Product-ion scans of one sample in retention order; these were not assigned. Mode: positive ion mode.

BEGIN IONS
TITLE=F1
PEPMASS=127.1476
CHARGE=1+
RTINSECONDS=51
41.0435 262
43.0587 418
55.0592 154
67.0595 109
71.0894 67
79.0590 344
81.0750 999
99.0839 47
END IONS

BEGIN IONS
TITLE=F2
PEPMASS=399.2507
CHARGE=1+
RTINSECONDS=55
45.0493 999
55.0711 116
57.0868 465
83.1043 146
99.0039 42
101.1156 248
143.0318 90
199.0951 332
299.1833 62
END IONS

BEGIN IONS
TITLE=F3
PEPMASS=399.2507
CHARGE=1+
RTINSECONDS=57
45.0494 999
55.0711 123
57.0866 499
59.0784 58
83.1043 278
99.0030 49
101.1159 305
143.0315 66
199.0948 279
243.1207 42
296.3159 153
299.1837 60
END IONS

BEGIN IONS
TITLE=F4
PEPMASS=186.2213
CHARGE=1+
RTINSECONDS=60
41.0422 341
57.0738 831
74.0995 315
128.1433 56
130.1631 999
END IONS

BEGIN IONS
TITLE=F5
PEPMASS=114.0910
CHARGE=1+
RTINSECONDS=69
41.0410 249
43.0568 399
44.0161 899
46.0288 86
55.0205 183
55.0571 668
67.0561 139
68.0512 143
69.0727 589
72.0842 130
79.0570 445
96.0832 107
97.0675 82
114.0948 999
END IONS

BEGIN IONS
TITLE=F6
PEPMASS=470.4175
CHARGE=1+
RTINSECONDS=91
45.0469 400
46.0669 999
57.0717 69
59.0626 41
71.0875 76
85.1040 111
89.0600 50
111.1169 43
155.0729 160
END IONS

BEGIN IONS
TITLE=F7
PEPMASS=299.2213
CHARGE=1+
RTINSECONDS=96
43.0596 253
57.0754 381
71.0909 837
81.0752 999
85.1054 142
101.0888 81
109.0653 241
127.0794 357
155.0771 526
165.0784 68
181.1025 81
207.1069 96
215.1400 94
217.2024 97
END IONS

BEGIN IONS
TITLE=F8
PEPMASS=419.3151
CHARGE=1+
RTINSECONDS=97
43.0590 59
57.0759 326
71.0913 999
85.1066 311
111.0456 96
149.0321 950
END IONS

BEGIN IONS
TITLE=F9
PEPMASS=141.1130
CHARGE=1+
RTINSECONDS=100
42.0418 999
43.0254 54
44.0573 280
58.0737 173
71.0683 63
85.0856 445
98.0811 43
112.0966 491
END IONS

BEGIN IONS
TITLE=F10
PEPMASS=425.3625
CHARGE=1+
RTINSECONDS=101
43.0622 81
57.0786 525
71.0946 999
81.0790 140
85.1105 502
109.0748 148
127.0853 177
127.1582 46
155.0807 853
END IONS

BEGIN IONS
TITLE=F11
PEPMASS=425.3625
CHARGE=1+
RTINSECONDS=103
43.0593 79
57.0755 534
71.0913 999
81.0758 132
85.1071 514
109.0709 131
127.0816 168
155.0768 892
END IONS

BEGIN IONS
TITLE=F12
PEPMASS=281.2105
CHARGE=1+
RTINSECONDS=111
43.0568 748
57.0726 923
71.0884 999
81.0729 678
85.1039 384
109.0673 382
127.0787 203
155.0727 124
END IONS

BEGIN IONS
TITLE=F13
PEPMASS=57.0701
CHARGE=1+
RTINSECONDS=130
41.0399 999
END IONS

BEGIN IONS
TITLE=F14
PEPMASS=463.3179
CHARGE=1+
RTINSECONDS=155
193.1497 751
237.2312 454
320.2978 460
428.3141 221
444.7734 999
445.4164 250
END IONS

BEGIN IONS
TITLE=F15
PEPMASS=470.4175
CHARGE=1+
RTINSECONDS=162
45.0463 243
46.0665 999
127.0738 42
155.0698 162
END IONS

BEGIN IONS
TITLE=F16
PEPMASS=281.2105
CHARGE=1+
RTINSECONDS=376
41.0411 49
43.0559 912
57.0716 954
71.0871 999
81.0712 956
85.1026 350
109.0661 244
127.0770 197
155.0700 130
END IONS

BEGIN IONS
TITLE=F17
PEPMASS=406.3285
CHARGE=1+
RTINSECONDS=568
43.9908 32
81.0324 38
258.1509 165
283.2384 77
360.3232 726
406.3300 999
END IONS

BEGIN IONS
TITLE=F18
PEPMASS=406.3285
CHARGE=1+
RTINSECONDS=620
250.1049 104
287.1053 104
360.3231 933
406.3303 999
END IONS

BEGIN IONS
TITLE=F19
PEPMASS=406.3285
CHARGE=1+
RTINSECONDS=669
78.9820 92
137.0493 218
281.0644 73
286.0921 120
360.3229 999
406.3291 719
END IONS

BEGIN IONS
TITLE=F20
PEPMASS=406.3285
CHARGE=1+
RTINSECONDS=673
123.0361 147
192.9857 333
360.3245 999
361.7032 48
362.2224 153
378.1566 278
406.3300 878
END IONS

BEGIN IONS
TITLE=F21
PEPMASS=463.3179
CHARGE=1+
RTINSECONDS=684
45.0453 651
123.9377 113
189.0408 81
286.1792 512
311.0306 83
431.2817 31
463.3211 999
END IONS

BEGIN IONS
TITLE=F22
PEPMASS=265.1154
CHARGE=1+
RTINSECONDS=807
45.0332 30
158.0195 329
265.1144 999
END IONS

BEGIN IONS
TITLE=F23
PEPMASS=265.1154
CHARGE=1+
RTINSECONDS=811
115.0739 172
123.9026 55
144.0930 32
144.1056 15
265.1138 999
END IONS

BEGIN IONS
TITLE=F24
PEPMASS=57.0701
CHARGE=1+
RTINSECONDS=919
41.0371 999
END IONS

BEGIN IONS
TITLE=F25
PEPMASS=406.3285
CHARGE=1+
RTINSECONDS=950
115.0746 107
148.0857 71
150.0261 56
164.0345 81
187.1458 152
193.1903 170
199.0455 98
360.2780 52
360.3235 612
361.2959 47
389.3079 153
406.3306 999
END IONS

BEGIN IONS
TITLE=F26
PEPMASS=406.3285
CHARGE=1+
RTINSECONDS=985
68.9939 382
98.1041 301
199.0288 107
204.1385 221
251.2291 83
360.3208 999
360.6841 131
364.0747 81
406.3228 741
END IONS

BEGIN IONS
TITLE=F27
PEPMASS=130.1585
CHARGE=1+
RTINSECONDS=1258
41.0404 155
42.0384 59
57.0711 999
85.0842 102
END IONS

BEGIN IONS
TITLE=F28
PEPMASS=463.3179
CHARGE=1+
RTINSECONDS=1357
122.9235 101
122.9372 55
165.1318 262
165.1663 19
229.0708 202
229.1144 21
265.3061 95
265.3336 12
302.2882 81
371.7847 50
420.3645 44
463.3200 999
END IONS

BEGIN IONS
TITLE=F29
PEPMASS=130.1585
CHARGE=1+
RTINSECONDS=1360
41.0395 198
57.0716 999
69.0690 67
130.1592 468
END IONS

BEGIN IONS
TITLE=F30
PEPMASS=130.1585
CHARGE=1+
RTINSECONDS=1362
41.0388 376
57.0715 506
57.1004 22
130.1589 999
END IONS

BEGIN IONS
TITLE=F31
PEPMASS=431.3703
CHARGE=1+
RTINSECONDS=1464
123.1185 11
161.0782 145
179.0876 49
249.1791 15
273.1846 11
305.2305 236
306.2330 18
312.2992 25
357.0739 12
431.3714 999
END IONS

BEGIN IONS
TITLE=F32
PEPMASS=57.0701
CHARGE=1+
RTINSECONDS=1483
41.0381 999
END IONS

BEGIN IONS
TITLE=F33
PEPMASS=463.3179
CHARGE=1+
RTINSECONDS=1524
59.0614 676
148.0433 152
275.1649 236
275.1863 72
326.8826 335
326.9750 271
463.3204 999
END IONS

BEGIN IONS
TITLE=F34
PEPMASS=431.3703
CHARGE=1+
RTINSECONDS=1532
87.0430 15
146.1100 20
151.1672 40
161.0791 112
175.0852 41
179.0869 41
281.1028 46
305.2296 235
311.2982 38
312.0872 45
371.1595 18
372.1238 15
431.3695 999
END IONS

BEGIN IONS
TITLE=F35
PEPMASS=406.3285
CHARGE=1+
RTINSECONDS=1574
97.1031 53
321.3140 42
360.3267 999
388.1646 86
406.3335 416
END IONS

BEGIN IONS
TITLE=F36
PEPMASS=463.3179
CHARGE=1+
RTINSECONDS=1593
59.0613 999
59.0767 148
207.2097 167
219.1119 281
263.1795 470
277.1337 271
311.3495 254
365.2274 276
365.2599 57
387.0870 110
403.3145 276
END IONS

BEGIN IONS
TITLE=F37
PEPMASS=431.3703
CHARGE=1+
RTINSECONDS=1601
89.0929 81
151.1656 64
161.0761 139
179.0865 48
179.1046 70
283.8487 8
305.1880 22
305.2299 191
305.9164 13
431.3722 999
END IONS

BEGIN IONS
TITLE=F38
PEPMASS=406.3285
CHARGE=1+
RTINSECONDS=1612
60.0556 210
360.3233 999
406.3283 813
END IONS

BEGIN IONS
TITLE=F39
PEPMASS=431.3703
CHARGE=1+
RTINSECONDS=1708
40.9616 32
101.1176 28
133.0860 127
133.1139 20
161.0793 118
179.0898 63
179.8992 7
225.1596 52
231.1019 57
305.2313 136
305.3643 13
305.6801 17
401.9794 24
431.3715 999
END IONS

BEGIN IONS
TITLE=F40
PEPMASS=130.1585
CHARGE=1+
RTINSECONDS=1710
41.0398 999
57.0701 695
57.0932 68
57.2587 104
END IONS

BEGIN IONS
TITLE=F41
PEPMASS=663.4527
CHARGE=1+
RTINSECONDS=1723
80.9469 109
239.1847 274
336.9267 47
439.1610 54
495.2675 278
551.3300 471
607.3455 75
607.3917 999
617.8940 69
663.4485 593
END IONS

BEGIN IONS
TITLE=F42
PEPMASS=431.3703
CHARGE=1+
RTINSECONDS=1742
57.0704 57
161.0764 124
245.2119 21
260.0925 68
305.2285 329
371.1621 23
431.3706 999
END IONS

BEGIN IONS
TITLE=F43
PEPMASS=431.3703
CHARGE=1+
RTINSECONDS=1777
98.9839 55
133.0823 9
161.0767 120
169.1335 45
169.1593 11
179.0859 35
305.2295 211
312.3004 45
354.1160 11
367.2033 27
371.1600 22
386.1698 20
414.2079 16
431.3694 999
END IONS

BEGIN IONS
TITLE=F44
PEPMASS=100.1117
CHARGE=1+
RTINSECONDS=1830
44.0492 953
55.0157 690
55.0541 999
END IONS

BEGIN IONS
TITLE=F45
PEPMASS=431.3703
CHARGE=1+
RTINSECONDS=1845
58.0655 18
59.0612 50
95.0839 49
151.1669 32
151.1788 16
161.0761 56
181.1672 68
277.2108 33
284.2841 30
304.2717 19
305.2278 393
306.2113 52
378.1435 33
431.3695 999
END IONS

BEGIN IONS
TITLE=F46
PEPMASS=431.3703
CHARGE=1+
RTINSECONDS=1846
98.9188 39
133.9583 40
151.1623 52
161.0772 182
174.8986 44
179.0907 56
259.3123 28
304.2371 24
305.2289 333
431.3701 999
END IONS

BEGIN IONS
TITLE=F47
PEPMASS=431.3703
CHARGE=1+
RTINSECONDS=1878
45.0445 25
149.0155 47
161.0541 45
161.0779 131
281.1154 33
305.2328 176
310.2741 29
371.1628 26
373.1222 35
373.1589 18
431.3716 999
END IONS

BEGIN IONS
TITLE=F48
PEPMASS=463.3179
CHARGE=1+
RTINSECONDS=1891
45.0468 182
141.1298 195
214.0435 184
245.2206 23
345.1343 214
349.1612 159
463.3215 999
END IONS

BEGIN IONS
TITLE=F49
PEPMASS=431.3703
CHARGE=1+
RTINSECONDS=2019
62.9826 45
103.0376 32
161.0757 118
179.0888 144
179.1342 10
305.2276 187
372.1905 33
374.0070 14
415.0320 14
431.3710 999
END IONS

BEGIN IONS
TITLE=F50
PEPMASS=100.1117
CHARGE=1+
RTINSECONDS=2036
44.0494 542
44.0762 26
55.0550 146
100.1087 999
END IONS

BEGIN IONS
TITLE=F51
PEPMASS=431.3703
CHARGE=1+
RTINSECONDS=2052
80.9478 16
89.0592 49
90.0630 41
151.1680 62
161.0784 23
179.0905 136
226.9477 21
305.2264 310
431.3698 999
END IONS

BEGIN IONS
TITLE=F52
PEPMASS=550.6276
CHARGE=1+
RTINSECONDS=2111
89.0611 46
100.1114 56
127.0735 121
128.0736 57
177.1103 28
181.0500 39
181.0821 32
205.1228 32
255.1580 16
337.1351 67
474.9976 47
497.1529 40
504.3359 32
550.6293 999
END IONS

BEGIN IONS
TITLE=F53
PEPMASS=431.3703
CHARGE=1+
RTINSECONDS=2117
45.0331 30
45.0462 56
89.0559 16
158.0763 12
161.0785 125
179.0909 11
259.2209 25
289.0885 16
305.2099 52
305.2289 114
306.2357 18
311.2760 9
426.5176 30
431.3686 999
END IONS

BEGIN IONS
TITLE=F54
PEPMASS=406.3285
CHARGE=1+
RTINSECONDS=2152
245.0398 103
270.1509 57
360.3231 999
406.3276 447
END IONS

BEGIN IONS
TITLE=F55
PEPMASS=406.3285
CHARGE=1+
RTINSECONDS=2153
107.9568 65
163.0702 112
360.2899 96
360.3209 999
406.3278 703
END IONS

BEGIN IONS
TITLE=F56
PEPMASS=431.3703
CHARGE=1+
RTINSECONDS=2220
64.9763 40
125.0969 51
133.0839 20
151.1647 14
161.0792 111
165.0915 33
179.0882 72
253.1025 32
265.1550 13
305.2289 140
312.2959 45
361.2941 43
367.8293 18
431.3715 999
END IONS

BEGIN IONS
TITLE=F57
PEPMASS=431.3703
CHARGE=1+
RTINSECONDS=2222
161.0784 102
179.0896 26
179.1045 12
195.1201 59
237.8737 8
305.2281 122
305.2745 7
306.0769 7
312.2955 71
392.3564 6
413.1535 9
431.3716 999
END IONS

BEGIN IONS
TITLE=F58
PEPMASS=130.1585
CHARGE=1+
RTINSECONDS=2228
41.0402 989
53.9484 278
53.9633 76
57.0700 999
84.0840 147
END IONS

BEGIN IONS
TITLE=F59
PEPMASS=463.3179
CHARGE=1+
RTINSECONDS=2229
41.0404 143
45.0459 779
100.1124 163
164.9960 244
165.0226 48
292.8613 163
324.8606 62
446.8352 145
463.3214 999
END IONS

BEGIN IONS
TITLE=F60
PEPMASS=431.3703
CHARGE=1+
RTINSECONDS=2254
90.9781 62
148.0678 25
160.0759 9
161.0778 174
270.7101 11
305.2270 153
306.2306 58
312.2956 40
395.8042 18
431.3715 999
END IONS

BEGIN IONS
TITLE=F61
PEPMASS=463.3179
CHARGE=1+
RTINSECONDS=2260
89.0594 335
89.0935 18
89.1050 15
165.0090 95
208.9156 303
220.1169 34
231.7983 23
291.2338 50
323.2070 248
323.2760 27
403.1234 61
463.3181 999
END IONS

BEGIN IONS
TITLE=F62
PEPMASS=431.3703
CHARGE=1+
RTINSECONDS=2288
151.1659 22
161.0791 63
179.0905 134
195.1029 20
278.8076 15
305.2310 176
311.2896 42
352.1253 17
413.8068 34
431.3708 999
END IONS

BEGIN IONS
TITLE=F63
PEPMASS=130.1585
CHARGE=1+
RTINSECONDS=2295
41.0402 346
44.0135 147
57.0709 999
END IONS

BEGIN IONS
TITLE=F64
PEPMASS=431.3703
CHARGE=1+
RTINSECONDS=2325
45.0436 37
161.0787 102
173.1287 12
174.9884 11
305.2271 107
384.8952 14
431.3692 999
END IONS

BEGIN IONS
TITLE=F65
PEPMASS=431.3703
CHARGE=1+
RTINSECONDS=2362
82.9457 43
161.0782 177
179.0897 51
213.1618 21
304.2209 17
305.2300 129
312.2504 28
342.1556 42
431.3707 999
END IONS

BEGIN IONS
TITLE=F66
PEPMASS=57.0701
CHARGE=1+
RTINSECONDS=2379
41.0378 999
END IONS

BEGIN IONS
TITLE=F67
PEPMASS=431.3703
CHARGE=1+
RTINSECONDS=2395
64.9765 29
87.0401 63
151.1662 24
160.0750 27
161.0797 19
192.0677 28
259.1971 51
305.2334 131
307.3106 10
312.2669 65
312.3174 6
314.0631 29
431.3720 999
END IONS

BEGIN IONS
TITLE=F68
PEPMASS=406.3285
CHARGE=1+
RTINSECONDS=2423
210.0423 59
283.2640 63
360.3247 999
406.3295 804
END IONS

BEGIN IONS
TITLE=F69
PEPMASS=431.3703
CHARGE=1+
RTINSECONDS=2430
46.0648 83
59.0586 80
124.0455 32
151.1659 71
161.0811 158
179.0889 38
249.0750 17
305.2277 357
338.2207 26
348.0706 32
414.8083 38
431.3723 999
END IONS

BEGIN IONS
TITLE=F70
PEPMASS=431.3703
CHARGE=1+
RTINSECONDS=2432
59.0608 38
87.0415 26
96.9134 13
161.0811 9
179.0897 159
179.1654 10
179.8154 11
244.8438 22
305.2317 159
312.2825 20
357.1089 49
372.1474 9
431.3732 999
END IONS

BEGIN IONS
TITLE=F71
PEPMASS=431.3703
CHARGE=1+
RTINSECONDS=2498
45.0456 108
64.9795 88
75.0464 60
127.0937 45
151.1688 103
161.0763 160
179.0952 14
305.2312 286
311.2883 20
431.3713 999
END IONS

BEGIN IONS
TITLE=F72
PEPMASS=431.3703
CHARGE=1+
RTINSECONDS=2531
89.0600 102
89.0934 10
161.0781 66
298.8354 22
304.1107 10
305.2019 73
305.2310 189
308.3690 10
312.3006 17
391.1506 32
396.2501 18
431.3721 999
END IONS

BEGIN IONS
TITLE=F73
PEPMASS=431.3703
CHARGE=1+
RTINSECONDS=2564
59.0564 37
151.1646 40
161.0794 144
161.1102 14
174.2174 18
250.1039 35
305.2304 213
389.9665 47
389.9869 19
412.1786 60
412.2229 14
414.0168 33
431.3718 999
END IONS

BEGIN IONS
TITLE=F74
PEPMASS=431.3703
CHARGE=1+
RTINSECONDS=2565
161.0793 141
179.0902 15
210.1434 31
305.2266 323
311.2566 45
311.2932 41
312.3684 15
412.8303 23
413.0850 33
431.3711 999
END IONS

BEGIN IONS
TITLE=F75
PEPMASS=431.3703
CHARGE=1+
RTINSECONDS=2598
59.0603 30
68.0577 27
98.1038 32
160.0787 21
161.0812 96
161.1083 10
179.0887 112
305.2292 200
413.8127 25
431.3698 999
END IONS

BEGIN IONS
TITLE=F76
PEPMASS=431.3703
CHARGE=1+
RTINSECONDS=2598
57.0777 12
107.9679 27
113.0565 12
151.1602 12
161.0751 101
265.1005 27
305.2314 216
312.3021 9
319.2535 10
330.0030 28
431.3719 999
END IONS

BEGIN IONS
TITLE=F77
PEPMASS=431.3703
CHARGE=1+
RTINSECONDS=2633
70.9470 10
135.0759 56
135.1030 6
161.0573 91
161.0793 108
179.0903 78
226.8909 55
295.1107 9
304.2199 68
305.2285 129
315.2796 20
363.7968 32
385.8571 12
431.3712 999
END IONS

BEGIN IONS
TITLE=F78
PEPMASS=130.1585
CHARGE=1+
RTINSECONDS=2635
57.0707 999
60.9309 330
130.1591 559
END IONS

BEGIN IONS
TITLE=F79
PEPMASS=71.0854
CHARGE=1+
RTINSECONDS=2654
41.0393 999
41.2646 92
END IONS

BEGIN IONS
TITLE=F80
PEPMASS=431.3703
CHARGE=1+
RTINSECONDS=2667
161.0746 56
179.0856 45
243.1113 13
283.0468 49
305.2308 125
305.2963 6
311.2923 103
312.2984 74
389.9512 28
397.1527 62
431.3723 999
END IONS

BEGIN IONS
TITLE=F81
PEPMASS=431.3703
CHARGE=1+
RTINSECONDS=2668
161.0786 241
177.1072 12
179.0909 42
305.2282 175
312.3010 19
431.3706 999
END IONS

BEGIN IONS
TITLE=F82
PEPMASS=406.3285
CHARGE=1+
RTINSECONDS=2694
120.0655 120
360.2927 239
360.3209 999
406.3341 728
END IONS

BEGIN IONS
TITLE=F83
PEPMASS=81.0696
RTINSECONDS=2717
41.0405 999
53.0405 954
62.9652 71
65.0404 121
66.0487 117
77.0394 379
79.0560 452
81.0718 662
END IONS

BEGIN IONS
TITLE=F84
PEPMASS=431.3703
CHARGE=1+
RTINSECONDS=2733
43.0538 61
43.0606 18
64.9776 14
135.0785 26
161.0759 118
179.0854 20
305.1978 15
305.2285 190
311.2993 20
342.0222 27
359.1592 16
413.3296 9
415.0286 17
431.3698 999
END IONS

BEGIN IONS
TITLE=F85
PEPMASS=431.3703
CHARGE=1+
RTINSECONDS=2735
151.1667 64
161.0796 155
179.0616 43
305.2296 271
305.2902 11
305.7396 14
431.3701 999
END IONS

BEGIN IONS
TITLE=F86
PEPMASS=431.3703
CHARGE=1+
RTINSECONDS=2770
123.0382 15
147.0052 49
161.0779 151
197.0789 28
211.1534 16
270.0730 58
305.2275 314
312.2972 54
314.0037 35
414.1442 69
431.3711 999
END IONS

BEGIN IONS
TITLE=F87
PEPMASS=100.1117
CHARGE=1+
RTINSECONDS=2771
55.0557 964
58.0271 999
58.0583 59
71.9306 408
72.0792 416
83.0237 984
83.0432 138
83.0697 64
END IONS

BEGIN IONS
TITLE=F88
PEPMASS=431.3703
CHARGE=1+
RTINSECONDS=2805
45.0445 85
151.1614 40
161.0771 132
179.0851 55
187.1443 15
217.0744 15
217.1466 21
270.1671 35
284.8748 27
305.2296 273
311.2948 32
388.1827 31
414.1235 23
431.3705 999
END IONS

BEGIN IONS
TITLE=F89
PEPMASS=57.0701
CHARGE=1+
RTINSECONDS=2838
55.9344 999
55.9596 67
END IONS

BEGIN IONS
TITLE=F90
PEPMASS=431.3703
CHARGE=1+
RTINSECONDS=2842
80.9492 41
151.1664 62
161.0780 265
179.0912 48
243.0525 13
305.2289 221
355.1033 16
431.3700 999
END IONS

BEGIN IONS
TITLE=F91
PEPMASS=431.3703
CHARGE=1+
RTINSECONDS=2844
151.1666 24
161.0794 186
166.9172 108
179.0761 20
190.9247 44
211.1468 89
223.1572 15
305.2283 160
349.1677 36
431.3704 999
END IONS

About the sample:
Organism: Homo sapiens
Acquired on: 6545 Q-TOF LC/MS
Sample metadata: blank injection
Study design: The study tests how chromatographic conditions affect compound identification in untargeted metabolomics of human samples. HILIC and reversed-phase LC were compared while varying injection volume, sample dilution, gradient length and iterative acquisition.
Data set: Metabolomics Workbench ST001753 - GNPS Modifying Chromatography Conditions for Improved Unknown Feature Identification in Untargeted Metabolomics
